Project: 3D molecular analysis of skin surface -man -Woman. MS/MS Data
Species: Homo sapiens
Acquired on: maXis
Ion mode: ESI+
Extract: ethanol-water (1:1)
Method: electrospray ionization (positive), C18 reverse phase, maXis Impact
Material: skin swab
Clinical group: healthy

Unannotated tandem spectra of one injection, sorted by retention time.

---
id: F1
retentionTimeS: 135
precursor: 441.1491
moz: [129.071, 193.989, 265.112, 439.200, 384.221, 396.161, 242.142, 416.047, 307.086, 377.124, 394.090, 330.999, 439.241, 400.229]
rel_int: [999, 982, 894, 894, 753, 753, 718, 701, 666, 613, 613, 596, 578, 526]

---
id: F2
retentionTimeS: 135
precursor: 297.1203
moz: [268.074, 257.248, 259.070, 295.150, 239.237, 263.094, 275.262, 238.109, 239.132, 210.207, 103.076, 182.067, 185.084, 95.093]
rel_int: [999, 713, 573, 500, 453, 360, 353, 346, 340, 320, 313, 313, 306, 300]

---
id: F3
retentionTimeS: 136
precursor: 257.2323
moz: [111.027, 117.101, 165.089, 198.149, 197.123, 105.071, 185.984, 213.928, 137.063, 216.017, 201.186, 219.210, 237.232, 107.053]
rel_int: [999, 968, 783, 753, 722, 630, 630, 584, 568, 568, 507, 507, 507, 384]

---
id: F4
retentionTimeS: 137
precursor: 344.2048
moz: [185.085, 327.194, 170.055, 225.099, 134.907, 139.041, 187.112, 153.054, 142.930, 77.026, 109.103, 154.061, 275.106, 214.126]
rel_int: [999, 386, 333, 322, 296, 296, 296, 285, 280, 275, 254, 243, 243, 238]

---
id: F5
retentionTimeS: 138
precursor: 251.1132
moz: [154.993, 185.013, 229.074, 210.969, 194.003, 206.122, 146.996, 162.101, 215.134, 230.824, 227.967, 229.993, 195.100, 119.088]
rel_int: [999, 793, 779, 661, 646, 646, 632, 602, 529, 529, 514, 514, 500, 485]

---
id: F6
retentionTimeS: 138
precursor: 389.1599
moz: [167.045, 305.005, 270.963, 149.024, 238.008, 148.944, 313.307, 137.068, 387.042, 347.295, 134.079, 386.275, 157.068]
rel_int: [999, 832, 796, 740, 684, 666, 629, 610, 592, 500, 481, 407, 111]

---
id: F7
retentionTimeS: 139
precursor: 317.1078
moz: [194.058, 227.097, 209.082, 197.084, 251.091, 315.225, 185.083, 263.091, 265.149, 167.073, 281.101, 139.847, 128.988, 236.118]
rel_int: [999, 822, 743, 730, 646, 581, 386, 367, 358, 353, 307, 302, 293, 279]

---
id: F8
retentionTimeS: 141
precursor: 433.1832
moz: [284.128, 228.951, 411.231, 242.071, 337.091, 274.140, 358.965, 86.099, 396.056, 76.086, 257.138, 274.071, 373.116, 128.936]
rel_int: [999, 959, 939, 919, 919, 899, 879, 839, 799, 779, 779, 779, 759, 739]

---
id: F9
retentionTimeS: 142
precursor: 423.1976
moz: [143.054, 355.198, 421.300, 292.122, 377.685, 206.050, 384.188, 339.199, 194.076, 384.147, 183.137, 380.214, 147.046, 230.948]
rel_int: [999, 887, 887, 851, 832, 814, 814, 795, 740, 721, 666, 629, 592, 592]

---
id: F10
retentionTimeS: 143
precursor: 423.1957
moz: [332.065, 355.063, 204.084, 240.977, 229.101, 224.108, 421.243, 292.085, 403.256, 295.191, 318.905, 358.819, 412.192, 338.928]
rel_int: [999, 999, 911, 911, 858, 789, 789, 718, 718, 683, 683, 683, 683, 666]

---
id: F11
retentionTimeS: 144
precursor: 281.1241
moz: [279.141, 239.050, 222.051, 145.127, 222.075, 264.142, 131.000, 233.064, 152.047, 269.071, 112.127, 160.913, 227.106, 193.126]
rel_int: [999, 728, 679, 666, 654, 654, 617, 617, 592, 567, 543, 530, 530, 506]

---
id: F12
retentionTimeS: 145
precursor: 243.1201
moz: [241.143, 197.129, 207.140, 154.897, 189.132, 227.109, 183.097, 213.094, 152.145, 199.013, 132.103, 183.059, 153.094, 129.069]
rel_int: [999, 565, 392, 333, 327, 315, 303, 297, 291, 280, 274, 256, 244, 238]

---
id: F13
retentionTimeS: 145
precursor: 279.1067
moz: [221.032, 221.083, 111.082, 134.975, 155.184, 204.932, 265.255, 153.052, 177.911, 242.161, 277.211, 207.049, 124.040, 116.076]
rel_int: [999, 982, 897, 880, 863, 863, 863, 812, 812, 728, 728, 711, 694, 643]

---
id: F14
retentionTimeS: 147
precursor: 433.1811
moz: [261.931, 137.066, 414.389, 343.110, 164.015, 323.079, 251.143, 308.829, 393.328, 109.982, 163.040, 310.843, 256.246, 357.068]
rel_int: [999, 962, 962, 943, 925, 907, 888, 888, 888, 869, 869, 869, 814, 795]

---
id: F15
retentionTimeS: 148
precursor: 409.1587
moz: [257.020, 391.208, 171.082, 407.190, 298.118, 388.277, 174.906, 354.134, 323.162, 183.062, 261.065, 381.267, 324.702, 405.121]
rel_int: [999, 947, 911, 876, 841, 841, 824, 824, 806, 754, 754, 754, 718, 718]

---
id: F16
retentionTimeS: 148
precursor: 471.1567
moz: [469.162, 189.061, 337.041, 413.252, 426.142, 305.113, 337.194, 414.000, 469.443, 124.046, 235.092, 468.176, 468.258, 226.117]
rel_int: [999, 477, 467, 458, 449, 431, 431, 431, 403, 394, 394, 385, 385, 376]

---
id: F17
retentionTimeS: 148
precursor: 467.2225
moz: [375.033, 319.043, 283.109, 317.857, 465.326, 194.090, 447.404, 289.161, 233.076, 409.186, 239.013, 158.023, 315.110, 400.010]
rel_int: [999, 983, 905, 765, 765, 749, 733, 718, 686, 686, 671, 609, 609, 609]

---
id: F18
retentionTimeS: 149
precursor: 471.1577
moz: [426.134, 469.157, 189.058, 455.246, 468.245, 235.055, 292.078, 420.969, 249.082, 134.912, 443.699, 243.091, 79.968, 224.809]
rel_int: [999, 999, 872, 872, 802, 788, 788, 703, 689, 675, 661, 647, 633, 633]

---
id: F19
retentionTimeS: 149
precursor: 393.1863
moz: [229.077, 191.022, 391.373, 201.144, 369.214, 213.160, 391.204, 200.144, 161.067, 361.058, 375.353, 149.027, 228.145, 209.089]
rel_int: [999, 946, 929, 911, 894, 859, 789, 718, 648, 631, 631, 613, 613, 561]

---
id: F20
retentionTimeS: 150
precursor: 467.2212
moz: [208.977, 281.140, 137.056, 344.095, 227.199, 363.174, 299.102, 330.023, 239.072, 283.149, 209.084, 219.064, 285.068, 359.158]
rel_int: [999, 963, 892, 838, 802, 802, 785, 785, 749, 749, 731, 678, 678, 660]

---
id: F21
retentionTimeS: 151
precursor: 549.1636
moz: [180.038, 271.233, 320.912, 398.114, 488.297, 183.078, 373.182, 495.190, 506.152, 546.167, 243.939, 495.482, 512.169, 175.082]
rel_int: [999, 878, 775, 775, 706, 689, 654, 654, 654, 637, 620, 586, 586, 568]

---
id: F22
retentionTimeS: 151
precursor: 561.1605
moz: [307.101, 115.032, 179.078, 265.152, 485.132, 407.263, 559.266, 339.101, 376.005, 234.092, 530.149, 356.103, 209.067, 205.112]
rel_int: [999, 917, 884, 868, 852, 721, 688, 671, 671, 655, 655, 622, 606, 573]

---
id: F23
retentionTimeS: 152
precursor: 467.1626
moz: [225.080, 331.913, 449.832, 193.082, 331.250, 363.789, 445.097, 176.087, 328.817, 377.005, 295.120, 394.012, 452.995, 464.674]
rel_int: [999, 877, 756, 726, 711, 666, 666, 621, 621, 605, 590, 590, 590, 590]

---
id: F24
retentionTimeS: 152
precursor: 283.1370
moz: [281.134, 265.181, 92.065, 151.148, 242.090, 259.073, 265.143, 251.085, 191.113, 201.094, 215.036, 229.123, 206.116, 237.223]
rel_int: [999, 931, 904, 835, 835, 808, 726, 712, 602, 602, 602, 589, 575, 534]

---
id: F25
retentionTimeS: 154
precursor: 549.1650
moz: [530.493, 113.968, 320.182, 274.998, 526.507, 343.126, 490.120, 527.500, 188.971, 398.282, 252.049, 270.179, 114.102, 418.219]
rel_int: [999, 964, 946, 894, 894, 859, 859, 859, 841, 789, 771, 771, 754, 754]

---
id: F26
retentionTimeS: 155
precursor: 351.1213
moz: [291.127, 151.124, 295.195, 198.131, 313.097, 303.077, 313.196, 159.058, 295.028, 273.085, 349.145, 295.072, 164.898, 181.046]
rel_int: [999, 981, 892, 856, 803, 731, 731, 713, 678, 660, 660, 642, 624, 606]

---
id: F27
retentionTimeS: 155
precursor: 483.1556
moz: [137.067, 214.132, 207.118, 265.094, 405.707, 213.082, 218.087, 465.194, 251.090, 396.160, 140.074, 223.070, 230.175, 297.110]
rel_int: [999, 839, 814, 752, 740, 678, 678, 641, 629, 617, 604, 604, 567, 530]

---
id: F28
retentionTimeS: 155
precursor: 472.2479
moz: [455.246, 456.246, 217.113, 467.738, 129.074, 313.203, 144.082, 200.958, 199.101, 283.769, 237.037, 241.141, 317.060, 228.124]
rel_int: [999, 356, 291, 286, 271, 266, 246, 246, 241, 241, 236, 226, 221, 211]

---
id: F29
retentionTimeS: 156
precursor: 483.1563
moz: [315.115, 137.059, 355.105, 179.076, 481.240, 314.066, 283.154, 204.990, 461.129, 198.010, 310.114, 221.051, 222.073, 380.976]
rel_int: [999, 744, 673, 602, 581, 571, 561, 551, 551, 530, 500, 479, 469, 469]

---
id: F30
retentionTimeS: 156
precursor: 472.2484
moz: [455.247, 469.388, 416.069, 287.057, 294.061, 386.203, 217.110, 321.109, 350.228, 104.980, 456.156, 456.267, 413.277, 239.146]
rel_int: [999, 256, 243, 230, 213, 204, 195, 195, 187, 178, 178, 178, 169, 161]

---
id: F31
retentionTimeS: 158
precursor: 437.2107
moz: [362.057, 342.076, 378.243, 224.168, 434.904, 176.119, 355.840, 381.726, 106.036, 323.198, 381.066, 131.003, 298.054, 140.041]
rel_int: [999, 984, 969, 820, 820, 760, 746, 730, 716, 701, 686, 671, 641, 626]

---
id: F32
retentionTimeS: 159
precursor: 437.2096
moz: [357.837, 380.930, 277.141, 215.062, 267.055, 97.957, 193.091, 332.919, 435.272, 305.131, 283.150, 391.186, 305.242, 191.124]
rel_int: [999, 852, 770, 721, 721, 704, 688, 672, 655, 606, 590, 590, 557, 540]

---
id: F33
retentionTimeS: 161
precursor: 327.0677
moz: [285.282, 289.097, 131.008, 177.059, 189.064, 325.149, 147.040, 135.119, 176.045, 205.047, 123.045, 181.045, 285.310, 309.072]
rel_int: [999, 341, 312, 306, 283, 254, 248, 243, 237, 237, 231, 231, 231, 231]

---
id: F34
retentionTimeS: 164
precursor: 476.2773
moz: [459.275, 460.267, 178.116, 353.222, 184.076, 283.083, 183.087, 310.098, 391.103, 148.065, 175.212, 205.988, 237.095, 341.124]
rel_int: [999, 330, 290, 280, 275, 275, 260, 255, 255, 245, 240, 240, 240, 235]

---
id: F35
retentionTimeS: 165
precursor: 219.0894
moz: [217.104, 189.089, 115.060, 163.013, 160.084, 142.073, 175.083, 146.082, 155.068, 169.066, 201.093, 105.072, 183.100, 113.058]
rel_int: [999, 648, 414, 406, 398, 382, 367, 359, 351, 351, 343, 336, 328, 312]

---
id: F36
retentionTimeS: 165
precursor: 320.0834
moz: [249.108, 299.750, 133.091, 296.068, 299.051, 139.039, 192.041, 260.045, 163.041, 279.159, 250.112, 318.188, 195.098, 280.224]
rel_int: [999, 353, 283, 278, 262, 256, 251, 235, 230, 224, 219, 219, 214, 214]

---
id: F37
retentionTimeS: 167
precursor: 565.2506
moz: [563.134, 520.404, 563.200, 261.134, 181.053, 492.287, 78.906, 343.148, 434.117, 560.200, 199.062, 278.013, 477.037, 369.032]
rel_int: [999, 175, 165, 150, 140, 140, 137, 137, 130, 130, 127, 127, 127, 122]

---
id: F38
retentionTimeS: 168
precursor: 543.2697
moz: [305.156, 133.090, 541.283, 219.100, 181.055, 261.137, 325.209, 349.189, 177.110, 479.679, 437.078, 498.487, 443.102, 89.991]
rel_int: [999, 563, 450, 423, 377, 377, 364, 364, 357, 357, 351, 351, 344, 331]

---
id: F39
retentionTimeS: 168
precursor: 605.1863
moz: [543.306, 317.195, 431.228, 541.153, 141.843, 429.139, 579.289, 476.073, 584.338, 275.048, 251.971, 588.333, 327.150, 438.960]
rel_int: [999, 753, 698, 630, 602, 602, 588, 575, 575, 561, 547, 547, 534, 534]

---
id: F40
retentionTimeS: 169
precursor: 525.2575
moz: [189.091, 219.102, 262.934, 453.945, 491.091, 185.085, 465.100, 283.143, 364.067, 181.055, 151.042, 268.080, 129.074, 237.114]
rel_int: [999, 674, 597, 488, 488, 449, 449, 403, 395, 387, 372, 372, 364, 364]

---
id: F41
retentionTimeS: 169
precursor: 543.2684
moz: [181.053, 344.107, 430.178, 541.188, 442.478, 289.141, 108.110, 305.163, 157.072, 301.081, 480.479, 404.061, 454.115, 498.492]
rel_int: [999, 842, 741, 730, 685, 651, 629, 618, 573, 561, 550, 528, 528, 517]

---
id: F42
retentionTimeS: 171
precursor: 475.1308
moz: [475.127, 303.136, 217.110, 241.896, 342.190, 361.093, 409.097, 415.266, 151.051, 309.096, 459.281, 239.125, 473.182, 297.151]
rel_int: [999, 840, 809, 745, 698, 698, 666, 650, 634, 634, 634, 618, 618, 587]

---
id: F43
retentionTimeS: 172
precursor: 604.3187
moz: [587.325, 588.324, 349.194, 543.428, 482.293, 209.018, 377.114, 499.269, 576.543, 506.154, 544.285, 556.171, 501.156, 586.009]
rel_int: [999, 864, 273, 198, 184, 181, 177, 177, 177, 173, 173, 173, 170, 159]

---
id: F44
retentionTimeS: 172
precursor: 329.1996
moz: [275.105, 195.079, 136.992, 240.033, 267.165, 270.876, 302.087, 285.278, 98.986, 157.062, 296.147, 286.288, 103.100, 137.062]
rel_int: [999, 962, 877, 755, 731, 694, 682, 658, 646, 634, 634, 621, 609, 597]

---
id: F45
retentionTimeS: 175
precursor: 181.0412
moz: [125.061, 160.051, 160.076, 159.003, 171.069, 141.983, 165.092, 151.070, 93.896, 137.024, 154.061, 95.018, 109.026, 110.862]
rel_int: [999, 922, 861, 707, 692, 676, 676, 646, 584, 523, 492, 477, 477, 338]

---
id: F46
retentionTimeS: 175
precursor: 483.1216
moz: [181.052, 231.064, 151.038, 241.080, 182.052, 419.103, 343.097, 159.975, 423.186, 325.101, 283.133, 441.101, 249.074, 398.278]
rel_int: [999, 168, 121, 117, 104, 101, 96, 93, 93, 87, 84, 82, 79, 79]

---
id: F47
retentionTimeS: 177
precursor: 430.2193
moz: [159.070, 216.124, 302.350, 79.064, 371.911, 209.032, 233.159, 427.417, 297.178, 231.139, 102.094, 386.191, 387.126, 337.027]
rel_int: [999, 827, 688, 591, 591, 580, 569, 548, 537, 473, 462, 462, 462, 441]

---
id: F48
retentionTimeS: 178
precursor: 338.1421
moz: [327.673, 327.169, 328.185, 336.159, 152.109, 201.049, 321.205, 183.100, 189.116, 172.120, 274.148, 301.126, 252.122, 130.153]
rel_int: [999, 732, 314, 309, 283, 278, 278, 273, 273, 263, 263, 258, 252, 242]

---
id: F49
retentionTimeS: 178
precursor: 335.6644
moz: [327.169, 301.092, 212.018, 196.075, 327.677, 334.147, 316.681, 317.177, 143.088, 316.200, 295.096, 218.115, 330.125, 151.006]
rel_int: [999, 639, 628, 618, 618, 598, 587, 577, 556, 556, 536, 515, 515, 505]

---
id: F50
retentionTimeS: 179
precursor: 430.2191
moz: [99.046, 216.123, 115.041, 217.122, 329.103, 386.923, 216.029, 243.154, 267.170, 424.235, 98.947, 212.099, 274.164, 404.229]
rel_int: [999, 833, 505, 419, 356, 316, 304, 293, 293, 293, 276, 276, 276, 276]

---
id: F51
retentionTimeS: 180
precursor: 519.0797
moz: [217.104, 279.146, 137.024, 497.581, 438.506, 400.242, 116.074, 507.515, 517.195, 203.071, 499.496, 211.074, 285.132, 381.241]
rel_int: [999, 955, 850, 820, 791, 775, 746, 716, 701, 686, 686, 596, 596, 596]

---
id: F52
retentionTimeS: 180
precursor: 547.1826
moz: [526.507, 163.086, 257.047, 246.973, 526.992, 469.108, 161.065, 497.248, 508.978, 205.047, 527.504, 230.257, 544.224, 123.082]
rel_int: [999, 895, 765, 740, 740, 713, 701, 701, 701, 662, 623, 584, 584, 571]

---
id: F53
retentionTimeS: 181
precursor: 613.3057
moz: [267.150, 568.121, 369.283, 525.094, 422.049, 517.652, 207.046, 270.078, 367.134, 370.220, 381.015, 123.049, 503.055, 389.051]
rel_int: [999, 949, 916, 866, 832, 815, 799, 799, 799, 799, 766, 732, 732, 716]

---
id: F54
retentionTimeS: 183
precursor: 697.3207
moz: [141.079, 337.162, 607.194, 632.549, 394.202, 658.316, 325.194, 383.198, 429.130, 363.115, 329.132, 695.276, 267.162, 126.951]
rel_int: [999, 999, 980, 980, 961, 942, 923, 886, 886, 848, 829, 829, 810, 792]

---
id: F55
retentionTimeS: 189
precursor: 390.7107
moz: [382.216, 382.726, 388.165, 389.124, 374.249, 352.127, 90.091, 274.144, 252.128, 281.094, 133.092, 201.060, 140.142, 318.671]
rel_int: [999, 839, 744, 726, 698, 650, 631, 631, 613, 603, 537, 537, 519, 519]

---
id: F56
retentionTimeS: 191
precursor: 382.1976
moz: [373.210, 351.690, 373.704, 374.237, 380.173, 251.153, 285.161, 360.186, 362.209, 363.718, 371.179, 372.699, 379.177, 331.124]
rel_int: [999, 500, 433, 426, 426, 419, 419, 411, 411, 411, 411, 411, 404, 397]

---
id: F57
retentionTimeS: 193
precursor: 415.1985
moz: [404.232, 413.292, 196.097, 413.244, 107.008, 284.911, 398.132, 404.736, 186.096, 166.094, 252.132, 392.186, 405.230, 177.045]
rel_int: [999, 999, 680, 669, 648, 616, 606, 606, 595, 574, 574, 574, 574, 563]

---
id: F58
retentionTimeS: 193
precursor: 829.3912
moz: [754.985, 423.228, 184.095, 457.190, 459.290, 271.102, 446.064, 622.089, 271.027, 177.060, 416.106, 691.137, 464.263, 527.661]
rel_int: [999, 981, 926, 926, 908, 890, 890, 890, 872, 853, 853, 853, 835, 835]

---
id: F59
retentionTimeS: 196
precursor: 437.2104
moz: [230.116, 296.152, 434.754, 240.120, 350.121, 133.089, 175.094, 415.224, 275.059, 409.150, 416.728, 331.179, 180.073, 285.163]
rel_int: [999, 718, 702, 507, 460, 453, 445, 445, 421, 421, 421, 414, 398, 382]

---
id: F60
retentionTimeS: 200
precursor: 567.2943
moz: [545.322, 523.293, 181.048, 343.093, 448.249, 134.096, 463.027, 316.187, 325.095, 445.121, 560.240, 294.162, 193.094, 334.669]
rel_int: [999, 932, 799, 766, 632, 622, 622, 599, 588, 588, 588, 577, 566, 566]
